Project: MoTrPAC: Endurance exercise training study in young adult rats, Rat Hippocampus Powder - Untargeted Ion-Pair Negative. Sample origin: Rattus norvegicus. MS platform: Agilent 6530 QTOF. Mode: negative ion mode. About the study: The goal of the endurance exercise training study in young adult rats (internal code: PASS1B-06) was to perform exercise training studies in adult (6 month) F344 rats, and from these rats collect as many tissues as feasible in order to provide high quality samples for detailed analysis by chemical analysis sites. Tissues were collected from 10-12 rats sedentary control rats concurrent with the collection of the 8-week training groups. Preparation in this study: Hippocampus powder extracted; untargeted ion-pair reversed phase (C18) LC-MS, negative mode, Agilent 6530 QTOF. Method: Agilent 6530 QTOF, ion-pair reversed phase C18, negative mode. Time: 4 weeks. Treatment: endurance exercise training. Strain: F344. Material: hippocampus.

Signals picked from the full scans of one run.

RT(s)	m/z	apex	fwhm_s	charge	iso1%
905	849.065	2.1e3	5	-	-
905	679.304	1.9e3	9	-	-
905	494.331	1.8e3	5	-	-
905	327.196	1.8e3	5	-	-
905	573.305	1.6e3	5	-	-
905	130.945	1.4e3	5	-	-
905	1188.982	1.0e3	4	-	-
905	977.504	1.0e3	5	-	-
905	728.646	1.0e3	5	-	-
905	824.609	9.3e2	5	-	-
907	718.361	2.4e3	4	-	-
907	681.243	1.2e3	6	-	-
908	340.177	3.6e3	4	-	-
908	1052.572	3.0e3	4	1	60
908	452.243	2.9e3	4	-	-
908	470.226	2.7e3	4	-	-
908	834.467	2.5e3	4	1	47
908	606.278	2.3e3	6	-	-
908	1137.541	1.9e3	4	1	47
908	631.286	1.5e3	6	-	-
908	711.328	1.5e3	4	-	-
908	919.442	1.5e3	5	1	59
908	694.338	1.4e3	4	-	-
908	629.194	1.4e3	4	-	-
908	1023.409	1.0e3	4	-	-
908	671.302	9.7e2	4	-	-
909	573.378	2.7e3	7	-	-
909	996.666	2.6e3	4	-	-
909	594.086	2.3e3	4	-	-
909	956.045	2.0e3	4	-	-
909	849.000	1.9e3	4	-	-
909	389.278	1.8e3	4	-	-
909	1018.942	1.4e3	4	-	-
909	130.934	1.3e3	4	-	-
909	764.029	1.3e3	4	-	-
909	471.969	1.3e3	4	-	-
909	820.453	1.3e3	4	-	-
909	388.223	1.2e3	4	-	-
909	724.247	1.2e3	4	-	-
909	491.284	1.1e3	4	-	-
